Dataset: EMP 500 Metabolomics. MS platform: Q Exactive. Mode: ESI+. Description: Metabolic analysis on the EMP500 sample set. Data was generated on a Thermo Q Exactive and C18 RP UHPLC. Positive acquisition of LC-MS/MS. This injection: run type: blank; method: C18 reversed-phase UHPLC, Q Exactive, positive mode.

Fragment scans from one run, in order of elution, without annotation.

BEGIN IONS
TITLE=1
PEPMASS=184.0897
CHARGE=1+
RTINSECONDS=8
113.9638 999
117.9798 673
131.9743 386
116.9720 361
114.9563 241
115.9640 172
72.9374 155
132.9668 144
161.9697 121
141.9587 114
END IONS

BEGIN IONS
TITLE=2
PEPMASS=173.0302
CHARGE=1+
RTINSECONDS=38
149.9406 999
150.0145 933
122.0194 530
148.9773 459
131.9298 326
90.9033 302
130.9664 220
132.0039 211
84.9597 109
125.9617 98
END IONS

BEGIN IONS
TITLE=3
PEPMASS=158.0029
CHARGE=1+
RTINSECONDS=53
125.0026 999
106.9920 420
97.0077 402
55.9349 252
128.9508 252
146.9614 196
135.9455 132
153.9559 93
125.9610 68
78.9973 66
END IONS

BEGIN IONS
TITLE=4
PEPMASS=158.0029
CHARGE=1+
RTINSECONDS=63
125.0026 999
106.9920 415
97.0077 414
128.9508 232
55.9349 229
146.9614 159
135.9454 116
153.9559 90
74.9311 71
78.9972 59
END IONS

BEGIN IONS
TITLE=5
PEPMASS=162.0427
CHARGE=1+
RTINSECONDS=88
139.9822 999
116.9659 417
84.9599 385
162.0430 259
139.0269 236
121.0162 209
80.9453 166
140.0299 54
138.9859 49
73.0285 41
END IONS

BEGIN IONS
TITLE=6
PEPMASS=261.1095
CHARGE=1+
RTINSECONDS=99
261.1068 999
90.9771 327
80.9482 176
138.8250 82
156.0578 80
138.1818 71
82.9452 67
END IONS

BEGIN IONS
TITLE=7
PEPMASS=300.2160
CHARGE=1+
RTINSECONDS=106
89.0597 999
133.0861 680
283.1746 326
177.1123 129
255.1329 97
294.0674 60
99.0325 58
END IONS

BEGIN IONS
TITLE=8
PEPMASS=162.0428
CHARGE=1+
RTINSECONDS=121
139.0269 999
162.0430 887
121.0162 847
73.0289 129
139.9825 96
77.8964 50
50.9104 42
END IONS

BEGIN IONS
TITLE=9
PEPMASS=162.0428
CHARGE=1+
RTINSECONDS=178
139.0269 999
162.0428 980
121.0162 921
117.9799 106
114.9566 87
132.9913 76
122.0838 71
157.9860 50
73.0288 47
122.0717 44
END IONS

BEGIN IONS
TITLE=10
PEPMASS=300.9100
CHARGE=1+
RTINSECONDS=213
89.0597 999
236.9215 616
133.0862 491
283.1750 397
254.9323 390
237.9073 151
84.9595 138
208.9269 107
180.9319 97
166.0363 80
END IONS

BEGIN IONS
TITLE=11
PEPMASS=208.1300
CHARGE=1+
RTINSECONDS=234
84.9598 999
143.9969 341
102.9702 184
125.9862 156
149.0600 125
208.1333 109
120.9810 55
184.9697 42
END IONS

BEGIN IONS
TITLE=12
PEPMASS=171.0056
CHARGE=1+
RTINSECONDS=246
150.0143 999
122.0193 597
149.9404 582
148.9769 256
90.9032 186
132.0037 167
131.9300 164
130.9663 107
99.0031 95
125.9609 68
END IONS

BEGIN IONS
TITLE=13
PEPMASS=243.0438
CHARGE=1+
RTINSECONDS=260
197.0120 999
215.0229 403
179.0015 195
207.9864 52
80.9482 43
56.9653 42
END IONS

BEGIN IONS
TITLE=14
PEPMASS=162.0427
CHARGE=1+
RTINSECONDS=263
139.9821 999
84.9598 655
116.9660 401
162.0431 258
121.0163 227
102.9703 209
139.0272 197
80.9451 193
140.0301 160
115.9699 58
END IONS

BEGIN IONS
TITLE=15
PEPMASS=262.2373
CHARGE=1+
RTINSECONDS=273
262.2368 999
214.2176 301
90.9772 281
58.0657 161
80.9484 67
82.9990 64
70.8932 63
198.8508 61
END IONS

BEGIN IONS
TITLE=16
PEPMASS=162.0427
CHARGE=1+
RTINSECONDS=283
139.0267 999
162.0428 977
121.0162 830
139.9823 641
84.9598 338
116.9659 182
140.0298 103
105.0334 89
126.9674 82
89.1177 81
END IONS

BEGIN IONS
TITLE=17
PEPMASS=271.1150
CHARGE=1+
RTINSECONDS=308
271.1151 999
230.1401 133
80.9481 114
230.2750 72
END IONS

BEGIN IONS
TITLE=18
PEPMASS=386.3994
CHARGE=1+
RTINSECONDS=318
386.3998 999
80.9481 690
82.9453 291
87.0442 267
246.2442 127
349.1649 82
175.9573 76
148.8319 74
315.0558 72
64.9780 66
END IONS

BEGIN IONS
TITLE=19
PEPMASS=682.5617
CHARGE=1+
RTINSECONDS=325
682.5609 999
100.1121 120
58.0658 104
446.3522 82
144.1015 81
472.3647 77
580.8103 75
311.7391 69
55.0183 66
303.0049 65
END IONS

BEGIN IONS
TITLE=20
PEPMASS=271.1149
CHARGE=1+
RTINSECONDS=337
271.1154 999
230.1405 112
60.0448 109
158.1544 74
213.9937 65
225.1087 62
71.0858 61
230.0923 60
148.0872 59
88.1055 59
END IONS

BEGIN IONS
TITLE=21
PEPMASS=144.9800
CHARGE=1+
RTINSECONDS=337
121.9662 999
62.9294 179
85.0397 105
103.9555 89
144.9822 56
END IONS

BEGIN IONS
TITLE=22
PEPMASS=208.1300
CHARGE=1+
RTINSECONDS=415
84.9598 999
143.9971 519
102.9703 229
125.9862 176
149.0599 171
208.1335 110
120.9810 90
162.0080 57
184.9704 43
END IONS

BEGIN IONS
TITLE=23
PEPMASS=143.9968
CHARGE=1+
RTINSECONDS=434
84.9598 999
79.0181 381
122.0193 237
102.9703 235
88.0232 234
120.9809 106
56.9653 78
121.9662 53
70.0129 52
120.0236 50
END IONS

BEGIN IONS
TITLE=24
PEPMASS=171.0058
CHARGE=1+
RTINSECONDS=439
150.0144 999
122.0193 631
149.9405 520
148.9771 215
132.0038 207
131.9298 204
90.9034 169
99.0032 114
130.9666 101
125.9612 65
END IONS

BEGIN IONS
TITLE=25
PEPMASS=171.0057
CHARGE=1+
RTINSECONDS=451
150.0143 999
122.0192 556
149.9404 412
132.0036 196
148.9769 193
131.9300 155
90.9031 126
99.0035 101
130.9662 86
125.9614 63
END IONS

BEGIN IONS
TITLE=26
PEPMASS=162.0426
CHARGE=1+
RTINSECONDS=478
139.9823 999
84.9598 701
139.0267 632
121.0162 562
162.0427 521
116.9661 411
105.0336 130
140.0301 107
80.9453 105
102.9701 84
END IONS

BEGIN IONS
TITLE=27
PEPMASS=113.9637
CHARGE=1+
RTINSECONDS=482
71.0294 999
80.0346 243
72.9374 180
90.9478 103
96.0809 73
91.0012 60
72.0811 44
END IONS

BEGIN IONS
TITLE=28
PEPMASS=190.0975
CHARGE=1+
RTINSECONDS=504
190.0959 999
107.0606 229
125.0712 222
80.9480 217
148.0874 213
149.0238 112
73.0287 102
84.0450 98
167.9773 94
88.0395 70
END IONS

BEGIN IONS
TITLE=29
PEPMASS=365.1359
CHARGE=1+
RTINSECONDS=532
365.1371 999
80.9480 419
82.9450 53
105.0905 50
69.0922 42
END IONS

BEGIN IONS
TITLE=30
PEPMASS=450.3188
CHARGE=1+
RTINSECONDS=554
450.3182 999
80.9481 609
360.3234 447
64.9778 67
51.0133 55
END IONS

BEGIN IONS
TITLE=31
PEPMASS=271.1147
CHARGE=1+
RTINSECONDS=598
271.1150 999
80.9482 380
148.0876 165
230.1405 162
254.1401 122
124.0868 104
172.0869 90
231.1242 88
82.9451 85
189.1149 78
END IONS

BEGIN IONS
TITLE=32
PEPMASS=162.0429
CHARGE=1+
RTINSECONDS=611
121.0162 999
139.0268 988
162.0430 914
139.9818 673
84.9597 648
117.9795 595
116.9720 510
115.9639 167
116.9651 121
129.9380 98
END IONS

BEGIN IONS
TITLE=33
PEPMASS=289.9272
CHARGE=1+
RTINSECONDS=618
242.9070 999
237.9083 651
84.9598 586
224.8971 407
255.9202 258
90.9766 247
192.9110 223
248.9005 145
220.9066 136
196.9015 119
END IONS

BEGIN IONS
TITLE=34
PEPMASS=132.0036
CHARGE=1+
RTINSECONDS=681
72.9374 999
122.0193 877
113.9638 619
90.9477 542
99.0033 424
90.9033 309
125.9611 180
97.0079 144
88.0044 131
108.9583 121
END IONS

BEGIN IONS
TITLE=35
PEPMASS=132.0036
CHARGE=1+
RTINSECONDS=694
72.9374 999
122.0193 741
113.9637 731
90.9478 489
99.0033 390
90.9033 253
125.9610 124
88.0232 109
97.0085 107
88.0042 107
END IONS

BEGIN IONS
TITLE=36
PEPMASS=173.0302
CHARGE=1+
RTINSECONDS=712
149.9405 999
150.0143 832
122.0192 470
131.9298 412
90.9032 387
148.9770 318
130.9664 197
132.0038 160
125.9611 85
167.9514 78
END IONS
